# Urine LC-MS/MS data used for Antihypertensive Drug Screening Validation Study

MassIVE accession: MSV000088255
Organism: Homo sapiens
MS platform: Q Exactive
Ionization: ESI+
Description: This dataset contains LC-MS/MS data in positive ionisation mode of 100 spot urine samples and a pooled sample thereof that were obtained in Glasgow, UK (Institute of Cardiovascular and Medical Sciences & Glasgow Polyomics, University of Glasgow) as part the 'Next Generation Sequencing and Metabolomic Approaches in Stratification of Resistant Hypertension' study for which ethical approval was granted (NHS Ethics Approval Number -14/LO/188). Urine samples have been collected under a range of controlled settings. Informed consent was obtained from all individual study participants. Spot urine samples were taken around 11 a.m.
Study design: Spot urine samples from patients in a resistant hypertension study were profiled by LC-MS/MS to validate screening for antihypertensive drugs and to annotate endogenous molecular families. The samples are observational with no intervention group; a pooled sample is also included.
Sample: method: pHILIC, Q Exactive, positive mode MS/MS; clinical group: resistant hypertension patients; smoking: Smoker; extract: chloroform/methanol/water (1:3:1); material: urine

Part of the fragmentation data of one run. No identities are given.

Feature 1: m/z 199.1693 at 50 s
69.0699 100
111.1163 66
55.0548 14
158.1550 10
53.0027 7

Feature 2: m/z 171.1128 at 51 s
125.1077 100
171.1135 73
72.0446 21
57.0574 9
89.0707 9
108.0805 9
84.0810 7
55.0543 6

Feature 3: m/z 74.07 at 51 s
57.0452 100
74.0709 29
57.0700 12

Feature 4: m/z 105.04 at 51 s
95.4640 100
94.2912 96
84.6432 92
62.9942 91
93.5393 89
50.5392 75

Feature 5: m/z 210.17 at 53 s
59.0494 100
117.0905 27
168.0762 20
150.0671 13
128.9528 13
152.0071 7
193.1425 6
169.0330 6
139.1232 5

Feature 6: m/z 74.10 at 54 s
74.0964 100
57.0451 44
57.0700 5

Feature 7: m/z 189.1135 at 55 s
189.1125 100
107.0603 98
66.0340 49
148.0867 49
64.9274 10
62.9819 9
123.9649 5
115.1362 4

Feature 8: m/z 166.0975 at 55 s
124.0867 100
83.0600 17
166.0974 12
125.0719 4

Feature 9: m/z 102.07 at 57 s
61.0398 100
57.0451 12
58.0655 5
74.0964 4

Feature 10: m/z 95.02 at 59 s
53.9977 100
54.0342 76
68.0496 9

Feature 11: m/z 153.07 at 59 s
153.0666 100
126.0553 14
80.0497 8
110.0597 7

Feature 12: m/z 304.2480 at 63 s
111.1163 100
69.0700 81
199.1682 16
55.0547 11
53.0028 7

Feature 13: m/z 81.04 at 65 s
54.0343 100
53.9978 37

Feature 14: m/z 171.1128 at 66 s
125.1078 100
171.1135 82
72.0446 19
57.0576 11
89.0707 11
108.0805 9
84.0810 7
55.0543 7
112.0758 6

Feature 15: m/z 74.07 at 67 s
57.0451 100
74.0709 42
57.0700 14

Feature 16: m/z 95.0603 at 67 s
53.9978 100
54.0343 82
95.0601 41
68.0496 4

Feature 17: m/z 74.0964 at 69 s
74.0964 100
57.0451 40
57.0700 2

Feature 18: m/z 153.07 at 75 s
153.0665 100
126.0554 25
110.0609 11
92.0489 7
62.0717 5

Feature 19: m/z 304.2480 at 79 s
111.1164 100
69.0700 76
199.1686 14
55.0544 11
53.0024 6

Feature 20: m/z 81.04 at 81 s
54.0342 100
53.9977 42

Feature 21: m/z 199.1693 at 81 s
69.0700 100
111.1163 68
55.0547 17
53.0027 8
158.1550 7

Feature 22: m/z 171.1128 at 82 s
125.1077 100
171.1135 79
72.0447 21
57.0574 11
84.0809 9
55.0546 7
108.0804 7
89.0707 7

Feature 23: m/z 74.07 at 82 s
57.0451 100
74.0715 42
57.0700 12

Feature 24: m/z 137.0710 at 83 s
137.0715 100
94.0650 32
110.0597 12
96.0444 7
65.0387 1
93.0572 1

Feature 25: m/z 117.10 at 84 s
74.0963 100
100.0753 67
72.0444 57
117.1027 27
75.0999 6

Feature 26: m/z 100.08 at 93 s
83.0858 100
55.0543 96
51.0304 18
51.0328 16

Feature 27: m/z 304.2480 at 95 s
111.1164 100
69.0700 66
199.1685 12
55.0544 9
53.0027 4

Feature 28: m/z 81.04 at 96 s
54.0343 100
53.9978 39

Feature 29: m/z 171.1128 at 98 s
125.1078 100
171.1135 91
72.0445 17
89.0710 13
108.0809 12
57.0575 11
84.0810 9
55.0543 6

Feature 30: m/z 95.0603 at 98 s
53.9978 100
54.0343 73
95.0602 35

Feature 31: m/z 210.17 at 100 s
59.0494 100
117.0902 25
168.0760 23
128.9540 22
152.0072 18
150.0671 11
193.1426 7

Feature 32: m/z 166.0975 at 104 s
124.0867 100
166.0974 12
83.0600 11

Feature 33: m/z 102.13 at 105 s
61.0398 100
102.1281 42
57.0451 12

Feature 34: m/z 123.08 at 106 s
114.0657 100
111.1175 82
98.9839 31
114.0911 14

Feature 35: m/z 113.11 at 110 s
95.0601 100
96.0639 82
70.0649 38
72.0804 33
113.1069 30

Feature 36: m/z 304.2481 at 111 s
111.1164 100
69.0700 66
199.1684 13
55.0547 10
53.0027 6

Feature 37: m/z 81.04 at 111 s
54.0343 100
53.9978 50

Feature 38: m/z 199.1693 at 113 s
69.0698 100
111.1171 69
55.0546 14
158.1549 8
53.0026 4
83.0858 4

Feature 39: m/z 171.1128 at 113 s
125.1078 100
171.1136 79
72.0446 21
57.0574 10
84.0810 9
108.0805 9
89.0707 9
55.0543 8
83.0851 5

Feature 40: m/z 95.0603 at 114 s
53.9977 100
54.0343 86
95.0600 31
